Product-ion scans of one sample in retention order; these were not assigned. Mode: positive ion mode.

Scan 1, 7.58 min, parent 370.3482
62.929(73)
64.927(33)
67.054(37)
69.070(34)
70.065(25)
71.085(39)
73.028(25)
77.039(24)
81.069(38)
83.085(27)
89.059(100)
91.054(23)
95.085(32)
109.101(25)

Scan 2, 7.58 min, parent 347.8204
62.929(79)
64.927(36)
67.054(42)
69.070(44)
70.065(26)
71.049(24)
71.085(49)
73.028(31)
81.069(41)
83.085(32)
85.101(24)
89.059(100)
93.070(27)
95.085(40)

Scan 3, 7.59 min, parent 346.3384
62.929(75)
67.054(47)
69.069(48)
70.065(31)
71.085(46)
73.028(32)
77.038(25)
79.054(27)
81.069(38)
83.085(32)
89.059(100)
95.085(39)
109.101(26)
133.086(28)

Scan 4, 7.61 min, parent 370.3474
62.929(69)
64.927(35)
67.054(49)
69.070(46)
70.065(30)
71.049(26)
71.085(46)
73.028(26)
81.069(41)
83.085(31)
89.059(100)
91.054(30)
95.085(39)
109.100(27)

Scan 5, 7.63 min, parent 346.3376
62.928(72)
64.927(27)
67.054(43)
69.070(49)
70.064(27)
71.085(51)
73.028(25)
81.069(49)
83.085(26)
89.059(100)
91.054(25)
93.069(24)
95.085(33)
109.101(33)

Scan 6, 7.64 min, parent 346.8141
62.929(70)
64.927(29)
67.054(30)
69.070(43)
70.065(25)
71.085(44)
77.038(25)
81.069(36)
83.085(27)
89.060(100)
91.053(25)
95.085(42)
109.100(25)
133.087(26)

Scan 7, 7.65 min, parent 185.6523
62.923(65)
64.921(30)
67.048(39)
69.063(40)
70.058(27)
71.079(51)
73.021(29)
81.062(33)
83.077(25)
85.093(25)
89.051(100)
95.076(47)
109.090(30)
133.075(28)

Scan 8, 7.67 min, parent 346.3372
62.929(79)
64.926(30)
67.054(48)
69.069(45)
71.085(42)
73.028(27)
77.038(30)
81.070(48)
83.085(30)
87.043(26)
89.059(100)
91.053(27)
95.085(43)
109.100(26)

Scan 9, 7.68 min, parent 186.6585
62.929(70)
64.927(23)
67.054(37)
69.070(40)
71.049(30)
71.085(46)
81.069(43)
83.085(37)
89.059(100)
91.054(23)
93.070(25)
95.085(44)
109.101(27)
133.087(25)

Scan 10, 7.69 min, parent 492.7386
62.929(77)
64.926(36)
67.054(45)
69.070(47)
71.049(33)
71.085(56)
73.028(31)
79.054(30)
81.069(52)
83.085(36)
89.059(100)
91.053(33)
95.085(56)
109.101(32)

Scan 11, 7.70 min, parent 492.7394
62.929(76)
64.927(31)
67.054(49)
69.069(42)
70.065(29)
71.049(35)
71.085(44)
81.070(42)
83.085(36)
89.059(100)
91.053(29)
95.085(38)
109.101(32)
197.080(29)

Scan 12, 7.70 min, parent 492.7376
62.928(71)
64.927(25)
67.054(36)
69.070(41)
70.065(25)
71.048(27)
71.085(38)
81.069(38)
83.085(27)
85.101(23)
89.059(100)
95.085(39)
109.101(31)
197.080(27)

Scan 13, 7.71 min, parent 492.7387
62.929(69)
64.927(25)
67.054(42)
69.069(36)
70.065(27)
71.048(32)
71.085(47)
81.070(38)
89.059(100)
91.053(22)
95.085(50)
109.101(31)
184.073(23)
197.080(27)

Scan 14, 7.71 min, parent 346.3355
62.929(87)
64.927(29)
67.054(45)
69.070(50)
70.065(27)
71.049(37)
71.085(47)
77.038(29)
81.070(58)
83.085(35)
85.100(27)
89.059(100)
95.085(44)
109.100(33)

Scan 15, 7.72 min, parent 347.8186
62.929(80)
64.927(35)
67.054(42)
69.069(48)
71.049(43)
71.085(56)
79.054(28)
81.069(50)
83.085(29)
89.059(100)
93.069(30)
95.085(43)
109.101(31)
133.085(28)

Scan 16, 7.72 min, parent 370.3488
62.929(67)
64.927(34)
67.054(37)
69.070(43)
71.049(27)
71.085(43)
79.054(25)
81.069(45)
83.085(35)
87.043(27)
89.059(100)
91.054(26)
95.085(45)
109.100(25)

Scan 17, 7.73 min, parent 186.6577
62.929(77)
64.927(33)
67.054(48)
69.070(53)
71.049(28)
71.085(46)
77.038(32)
79.054(25)
81.069(41)
83.085(31)
87.044(31)
89.059(100)
95.085(48)
109.100(32)

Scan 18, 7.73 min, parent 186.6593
62.928(70)
64.927(25)
67.054(36)
69.070(41)
70.065(24)
71.085(39)
77.038(23)
81.069(36)
83.085(30)
89.059(100)
91.054(22)
95.085(41)
109.100(23)
133.085(21)

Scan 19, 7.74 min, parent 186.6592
62.929(84)
64.927(33)
67.054(50)
69.069(47)
70.065(27)
71.085(43)
81.069(43)
83.085(31)
89.059(100)
91.054(27)
93.069(26)
95.085(52)
109.101(28)
133.085(25)

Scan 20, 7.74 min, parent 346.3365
62.929(72)
64.927(30)
67.054(43)
69.070(37)
70.064(28)
71.049(28)
71.086(43)
77.038(27)
79.054(30)
81.069(46)
83.086(31)
89.059(100)
95.085(45)
133.086(26)

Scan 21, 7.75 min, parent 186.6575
62.929(79)
64.926(32)
67.054(44)
69.070(37)
71.049(23)
71.085(46)
73.028(23)
81.069(43)
83.085(29)
89.059(100)
91.054(28)
95.085(40)
109.101(23)
133.086(25)

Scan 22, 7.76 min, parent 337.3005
62.922(75)
64.920(31)
67.047(38)
69.063(39)
71.078(51)
79.046(25)
81.062(47)
83.077(27)
87.035(24)
89.051(100)
93.060(24)
95.076(46)
109.090(28)
133.073(23)

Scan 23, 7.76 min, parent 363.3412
62.929(70)
64.927(29)
67.054(43)
69.069(42)
70.065(24)
71.085(40)
79.053(24)
81.069(38)
83.085(27)
87.043(23)
89.059(100)
95.085(38)
109.101(22)
133.085(25)

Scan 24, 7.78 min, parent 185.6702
62.929(84)
64.927(41)
67.054(35)
69.070(36)
70.065(28)
71.085(54)
77.038(30)
79.054(24)
81.069(40)
83.085(27)
87.043(25)
89.059(100)
95.084(46)
109.100(26)

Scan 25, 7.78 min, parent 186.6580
62.929(83)
64.926(30)
67.054(40)
69.069(38)
70.065(26)
71.085(40)
73.028(23)
77.038(26)
81.069(44)
83.085(29)
87.044(26)
89.059(100)
95.085(39)
133.086(25)

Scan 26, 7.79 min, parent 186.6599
62.929(88)
64.927(26)
67.054(39)
69.070(44)
70.065(30)
71.085(49)
81.070(41)
83.085(35)
87.043(24)
89.059(100)
91.054(27)
95.085(41)
109.100(25)
133.085(30)

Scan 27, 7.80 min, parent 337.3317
62.929(79)
64.927(27)
67.054(45)
69.069(40)
70.065(31)
71.085(48)
77.038(26)
79.053(24)
81.069(38)
83.085(28)
87.044(28)
89.060(100)
95.085(43)
109.100(36)

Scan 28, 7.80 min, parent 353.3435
62.929(76)
64.927(35)
67.054(37)
69.069(37)
70.065(27)
71.085(52)
81.069(37)
83.085(33)
87.043(22)
89.059(100)
95.085(44)
109.100(29)
133.086(29)
184.072(22)

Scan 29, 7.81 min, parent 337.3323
62.929(77)
64.927(33)
67.054(44)
69.069(44)
70.065(26)
71.085(46)
77.038(24)
79.054(24)
81.069(34)
83.085(28)
89.059(100)
95.085(46)
109.101(30)
133.086(26)

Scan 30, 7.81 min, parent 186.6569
62.928(100)
64.927(42)
67.054(49)
69.070(49)
70.065(33)
71.085(57)
81.070(48)
83.085(29)
85.101(32)
89.059(99)
91.054(30)
95.086(49)
109.100(37)
133.086(32)

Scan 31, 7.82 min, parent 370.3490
62.929(78)
64.927(38)
67.054(37)
69.069(42)
70.065(27)
71.085(60)
77.038(26)
79.054(31)
81.070(45)
83.085(34)
89.059(100)
91.054(30)
95.085(48)
109.100(27)

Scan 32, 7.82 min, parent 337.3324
62.929(85)
64.927(29)
67.054(42)
69.070(40)
70.064(26)
71.085(39)
81.069(45)
83.085(31)
87.043(24)
89.059(100)
91.054(26)
95.085(43)
109.100(25)
133.086(25)

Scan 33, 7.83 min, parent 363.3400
62.929(77)
64.927(40)
67.053(32)
69.070(44)
70.065(27)
71.048(23)
71.085(44)
77.038(25)
81.069(43)
83.085(32)
87.044(25)
89.059(100)
91.054(25)
95.085(42)

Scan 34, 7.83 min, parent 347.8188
62.929(91)
64.927(41)
67.054(47)
69.069(43)
70.065(28)
71.085(47)
77.038(27)
79.054(24)
81.070(46)
83.085(33)
87.043(24)
89.059(100)
95.085(43)
109.100(27)

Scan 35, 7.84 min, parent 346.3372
62.929(92)
64.927(36)
67.054(50)
69.069(44)
70.066(24)
71.085(53)
79.054(33)
81.069(51)
83.085(35)
85.101(25)
89.059(100)
91.054(25)
95.085(42)
109.100(28)

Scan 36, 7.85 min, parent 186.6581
62.929(81)
64.927(38)
67.054(48)
69.069(39)
70.065(29)
71.085(52)
73.028(29)
77.038(28)
81.069(44)
83.085(29)
89.059(100)
91.054(28)
95.085(46)
109.100(28)

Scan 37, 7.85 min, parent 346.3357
62.928(79)
64.927(31)
67.054(47)
69.069(45)
70.065(26)
71.085(45)
77.038(26)
79.054(28)
81.069(35)
83.085(28)
89.059(100)
91.053(26)
95.085(43)
109.100(27)

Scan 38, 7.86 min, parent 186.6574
62.928(75)
64.927(35)
67.054(44)
69.070(39)
70.065(27)
71.085(41)
73.028(24)
81.069(38)
83.085(26)
85.101(23)
89.059(100)
91.053(31)
95.085(40)
109.100(26)

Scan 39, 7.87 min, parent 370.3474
62.929(85)
64.927(39)
67.053(41)
69.069(41)
71.085(44)
79.054(23)
81.069(40)
83.085(36)
87.043(27)
89.059(100)
91.054(30)
95.085(43)
109.100(31)
133.085(24)

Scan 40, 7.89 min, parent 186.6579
62.929(93)
64.927(40)
67.054(54)
69.069(34)
70.065(33)
71.085(59)
77.038(29)
81.069(49)
83.085(36)
89.059(100)
91.054(35)
93.069(30)
95.085(46)
109.100(27)

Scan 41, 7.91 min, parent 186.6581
62.929(91)
64.927(37)
67.054(41)
69.069(41)
70.065(26)
71.085(55)
73.064(28)
81.069(35)
83.085(28)
87.043(25)
89.059(100)
91.054(25)
93.069(25)
95.085(37)

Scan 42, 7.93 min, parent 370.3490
62.929(87)
64.927(38)
67.054(50)
69.070(48)
70.065(37)
71.085(56)
77.038(31)
81.070(50)
83.085(33)
85.101(28)
89.059(100)
91.053(31)
95.085(46)
109.101(31)

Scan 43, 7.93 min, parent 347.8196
62.929(95)
64.927(38)
67.054(43)
69.070(51)
70.065(32)
71.085(49)
73.028(29)
77.038(28)
81.069(48)
83.085(33)
89.059(100)
95.085(50)
109.100(29)
133.087(27)

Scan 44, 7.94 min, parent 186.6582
62.929(88)
64.927(40)
67.054(43)
69.070(47)
70.065(24)
71.085(46)
77.038(23)
81.070(27)
83.085(27)
89.059(100)
91.054(28)
95.085(45)
109.100(28)
133.087(23)

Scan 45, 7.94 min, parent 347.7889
62.923(96)
64.921(42)
67.048(44)
69.064(43)
70.059(28)
71.079(45)
79.047(27)
81.062(48)
83.077(32)
87.036(25)
89.052(100)
91.046(41)
95.077(43)
109.091(28)

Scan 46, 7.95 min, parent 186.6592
62.929(95)
64.927(40)
67.054(47)
69.070(50)
70.066(26)
71.085(40)
77.038(31)
81.069(48)
83.085(27)
89.059(100)
91.053(28)
93.069(25)
95.085(41)
109.100(25)

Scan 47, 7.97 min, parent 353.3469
62.929(100)
64.927(31)
67.054(40)
69.069(45)
70.065(28)
71.085(50)
77.038(24)
81.070(37)
83.085(30)
87.043(23)
89.059(85)
91.054(22)
95.085(44)
109.101(31)

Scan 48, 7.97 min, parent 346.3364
62.929(96)
64.926(35)
67.054(51)
69.070(53)
70.065(36)
71.085(53)
73.028(31)
81.069(53)
83.085(32)
87.043(28)
89.059(100)
93.069(30)
95.085(46)
109.101(32)

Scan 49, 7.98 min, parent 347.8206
62.928(84)
64.927(39)
67.054(43)
69.070(39)
70.065(27)
71.085(51)
79.054(27)
81.069(42)
83.085(31)
89.059(100)
91.054(27)
95.085(46)
133.085(27)
184.073(28)

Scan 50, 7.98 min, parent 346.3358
62.928(80)
64.927(36)
67.054(40)
69.069(52)
70.065(26)
71.085(36)
79.054(30)
81.069(41)
83.085(32)
85.101(27)
89.060(100)
91.054(25)
95.085(47)
109.100(24)

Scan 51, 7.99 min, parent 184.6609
62.929(90)
64.927(35)
67.054(45)
69.070(46)
70.065(28)
71.085(41)
77.038(31)
79.054(28)
81.069(37)
83.085(26)
85.101(25)
89.059(100)
95.085(39)
109.100(31)

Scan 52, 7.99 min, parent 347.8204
62.929(92)
64.927(33)
67.054(43)
69.070(42)
70.065(28)
71.085(44)
77.038(28)
81.069(46)
83.085(29)
89.059(100)
93.069(23)
95.084(43)
109.100(26)
184.073(22)

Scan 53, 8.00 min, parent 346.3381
62.929(94)
64.927(39)
67.054(42)
69.070(41)
70.065(28)
71.085(49)
77.038(31)
81.069(53)
83.085(36)
89.059(100)
91.054(28)
95.085(41)
109.100(32)
133.087(25)

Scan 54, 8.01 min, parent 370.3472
62.929(100)
64.927(44)
67.054(47)
69.070(52)
70.065(33)
71.085(56)
79.054(28)
81.069(42)
83.085(35)
87.044(28)
89.059(94)
91.054(32)
95.085(46)
109.100(35)

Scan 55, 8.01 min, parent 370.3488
62.929(93)
64.927(40)
67.054(50)
69.069(38)
71.085(53)
73.028(26)
77.038(24)
81.070(33)
83.085(30)
89.060(100)
91.054(27)
93.069(24)
95.085(35)
109.101(32)

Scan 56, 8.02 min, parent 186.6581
62.929(94)
64.927(40)
67.054(60)
69.070(43)
70.065(33)
71.049(27)
71.085(55)
77.038(29)
81.070(55)
83.085(30)
89.059(100)
95.085(53)
109.100(33)
133.087(27)

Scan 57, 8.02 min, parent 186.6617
62.929(99)
64.927(40)
67.054(44)
69.070(41)
70.065(30)
71.085(53)
77.038(28)
81.070(42)
87.044(25)
89.059(100)
91.054(35)
95.085(43)
109.101(26)
133.086(26)

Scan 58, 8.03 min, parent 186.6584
62.929(91)
64.927(37)
67.054(56)
69.070(47)
70.065(31)
71.085(44)
77.038(28)
81.069(42)
83.085(31)
85.101(26)
87.044(30)
89.060(100)
95.085(54)
109.101(31)

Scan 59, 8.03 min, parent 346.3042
60.038(29)
62.922(93)
64.920(41)
67.047(36)
69.062(41)
70.058(36)
71.078(51)
77.031(32)
81.061(51)
83.077(37)
89.051(100)
91.045(35)
95.075(48)
133.073(29)

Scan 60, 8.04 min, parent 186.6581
60.044(39)
62.929(94)
64.927(38)
67.054(56)
69.069(49)
71.085(47)
73.028(29)
81.070(47)
83.085(40)
89.059(100)
91.054(33)
95.085(57)
109.100(33)
133.086(26)

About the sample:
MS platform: 6540 Q-TOF LC/MS
Preparation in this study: Purified toxin standards analysed by reverse-phase LC-MS/MS on an Agilent 6540 Q-TOF.
Run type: standard
Material: azaspiracid AZA-5
Title: MetaboLights MTBLS599 - GNPS Marine toxins spectral database for dereplication purpose
Tags: GNPS Metabolomics MetaboLights
